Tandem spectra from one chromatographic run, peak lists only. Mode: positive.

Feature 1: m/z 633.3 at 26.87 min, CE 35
468.2 8
469.2 3
480.2 3
617.3 100
618.2 48

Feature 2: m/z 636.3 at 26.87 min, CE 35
468.2 3
469.2 5
617.3 16
618.2 100

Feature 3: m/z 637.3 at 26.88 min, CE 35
469.2 4
470.2 4
591.3 2
618.2 27
619.3 100

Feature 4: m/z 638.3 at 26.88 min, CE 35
470.3 4
471.3 3
592.4 2
619.4 25
620.3 100

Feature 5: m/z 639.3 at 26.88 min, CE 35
470.2 2
471.3 3
472.2 2
621.1 100

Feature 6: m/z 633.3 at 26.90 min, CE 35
468.2 8
469.2 2
480.3 2
617.2 100
618.2 48

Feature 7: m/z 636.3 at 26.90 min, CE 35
468.1 2
469.2 5
481.2 2
590.3 3
617.4 15
618.2 100

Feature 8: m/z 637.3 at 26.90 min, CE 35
469.2 3
470.2 4
591.3 3
618.5 15
619.2 100

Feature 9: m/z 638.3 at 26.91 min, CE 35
469.3 2
470.3 4
471.3 3
592.3 2
619.4 54
620.3 100

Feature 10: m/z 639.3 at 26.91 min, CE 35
471.3 2
472.2 2
593.1 2
621.2 100

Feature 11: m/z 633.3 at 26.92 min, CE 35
468.2 8
469.2 3
480.2 3
498.2 2
589.2 3
617.2 100
618.3 53

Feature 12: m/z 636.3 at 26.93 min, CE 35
468.2 5
469.2 6
480.2 2
481.2 2
590.3 2
617.4 70
618.2 100

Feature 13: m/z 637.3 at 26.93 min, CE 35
469.3 4
470.2 4
618.2 34
619.3 100

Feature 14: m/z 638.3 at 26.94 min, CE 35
469.2 3
470.2 5
471.3 3
592.3 3
619.4 64
620.2 100

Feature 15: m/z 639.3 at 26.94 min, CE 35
471.2 3
593.4 2
620.3 15
621.2 100

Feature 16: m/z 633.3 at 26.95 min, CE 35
468.2 9
469.3 3
480.2 3
589.3 3
617.2 100
618.3 51

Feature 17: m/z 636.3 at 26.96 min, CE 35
468.2 3
469.2 5
618.1 100

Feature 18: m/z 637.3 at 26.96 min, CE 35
469.2 5
470.3 4
591.4 2
618.3 56
619.2 100

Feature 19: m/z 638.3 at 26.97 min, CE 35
470.3 3
471.3 3
592.3 3
619.4 24
620.2 100

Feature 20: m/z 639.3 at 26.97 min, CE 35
470.4 3
471.3 4
620.2 44
621.2 100

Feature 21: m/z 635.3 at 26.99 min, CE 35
468.2 9
469.2 3
480.2 3
615.2 5
617.2 100
618.3 53

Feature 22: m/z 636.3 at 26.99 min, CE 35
469.3 4
618.2 100

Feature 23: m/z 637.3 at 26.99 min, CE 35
469.2 5
470.2 4
591.4 3
618.5 47
619.3 100

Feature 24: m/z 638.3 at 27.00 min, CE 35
470.2 4
471.2 3
619.2 30
620.2 100

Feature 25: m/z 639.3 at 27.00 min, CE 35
471.2 3
620.2 14
621.2 100

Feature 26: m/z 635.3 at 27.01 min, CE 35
398.2 3
468.2 10
469.2 3
480.1 3
589.2 3
607.3 2
615.2 11
616.6 22
617.3 100
618.2 58

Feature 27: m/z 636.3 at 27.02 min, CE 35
468.3 4
469.3 5
481.2 2
499.2 2
590.2 3
617.7 43
618.3 100

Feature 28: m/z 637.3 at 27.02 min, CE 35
469.2 4
470.2 5
591.4 3
617.7 3
618.5 31
619.3 100

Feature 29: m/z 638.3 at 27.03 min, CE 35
469.4 2
470.2 3
471.2 3
592.4 3
619.2 29
620.2 100

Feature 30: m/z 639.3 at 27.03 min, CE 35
470.3 3
471.3 3
472.3 3
593.3 2
620.2 30
621.3 100

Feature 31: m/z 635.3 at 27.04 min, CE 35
396.3 2
398.2 2
468.2 7
469.3 2
480.2 3
498.2 2
589.3 2
605.3 3
615.2 16
617.2 100
618.2 46

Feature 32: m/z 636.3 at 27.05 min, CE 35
468.2 3
469.2 6
481.3 2
590.2 3
608.2 3
617.7 28
618.3 100

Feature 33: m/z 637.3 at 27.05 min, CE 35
469.2 6
470.3 5
591.4 2
609.3 3
617.6 3
618.4 45
619.3 100

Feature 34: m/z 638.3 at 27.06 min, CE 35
470.3 4
471.2 3
592.3 2
610.4 2
619.4 26
620.3 100

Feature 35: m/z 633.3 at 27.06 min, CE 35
396.2 16
466.2 9
472.3 4
605.2 17
614.6 7
615.2 100

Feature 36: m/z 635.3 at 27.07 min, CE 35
396.2 3
468.2 8
469.3 3
472.2 2
480.2 3
498.2 2
605.2 4
606.2 2
607.2 3
615.2 20
616.4 17
617.3 100
618.2 55

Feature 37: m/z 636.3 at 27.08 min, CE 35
468.3 4
469.3 6
590.3 2
608.3 3
617.5 35
618.3 100

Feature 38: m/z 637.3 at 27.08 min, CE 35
468.2 2
469.3 4
470.2 4
591.3 3
609.3 3
618.4 50
619.3 100

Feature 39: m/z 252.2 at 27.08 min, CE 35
207.1 100
234.2 11

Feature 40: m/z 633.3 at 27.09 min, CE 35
396.2 15
466.2 8
472.3 4
605.2 17
615.1 100

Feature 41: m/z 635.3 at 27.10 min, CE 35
396.3 3
468.2 7
469.2 3
480.3 3
605.2 3
607.3 3
615.2 13
617.1 100
618.2 47

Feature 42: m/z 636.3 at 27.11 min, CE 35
468.2 4
469.2 5
590.4 2
608.3 3
617.3 27
618.2 100

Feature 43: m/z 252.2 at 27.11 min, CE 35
207.1 100
234.1 9

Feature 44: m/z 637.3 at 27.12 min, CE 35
469.2 4
470.2 4
591.4 2
609.4 2
618.2 26
619.2 100

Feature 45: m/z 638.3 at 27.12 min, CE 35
469.2 3
470.2 5
471.3 3
592.3 3
610.2 3
618.6 2
619.4 50
620.3 100

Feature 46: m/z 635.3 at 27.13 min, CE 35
468.3 8
469.4 3
480.1 2
498.3 2
589.3 3
605.3 3
607.2 3
615.2 9
617.2 100
618.2 50

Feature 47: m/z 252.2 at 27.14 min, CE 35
207.1 100
234.1 8

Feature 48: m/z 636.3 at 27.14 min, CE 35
468.2 5
469.3 5
481.3 2
590.3 3
608.3 3
617.2 35
618.2 100

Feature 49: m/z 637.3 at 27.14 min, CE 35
469.2 4
470.2 4
591.3 2
609.3 3
618.2 30
619.2 100

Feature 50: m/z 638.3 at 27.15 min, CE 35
469.3 2
470.3 5
471.2 3
592.3 2
610.3 2
619.3 38
620.2 100

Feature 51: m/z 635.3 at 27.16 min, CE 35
468.1 9
469.2 4
480.2 3
498.2 3
589.3 2
605.2 2
606.3 2
607.3 3
615.2 6
616.5 9
617.2 100
618.2 53

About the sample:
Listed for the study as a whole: Physcomitrium patens, blank sample
Instrument: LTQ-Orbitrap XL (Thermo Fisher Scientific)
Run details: strain: Gransden; treatment: 14C treatment; tissue: gametophore
Dataset: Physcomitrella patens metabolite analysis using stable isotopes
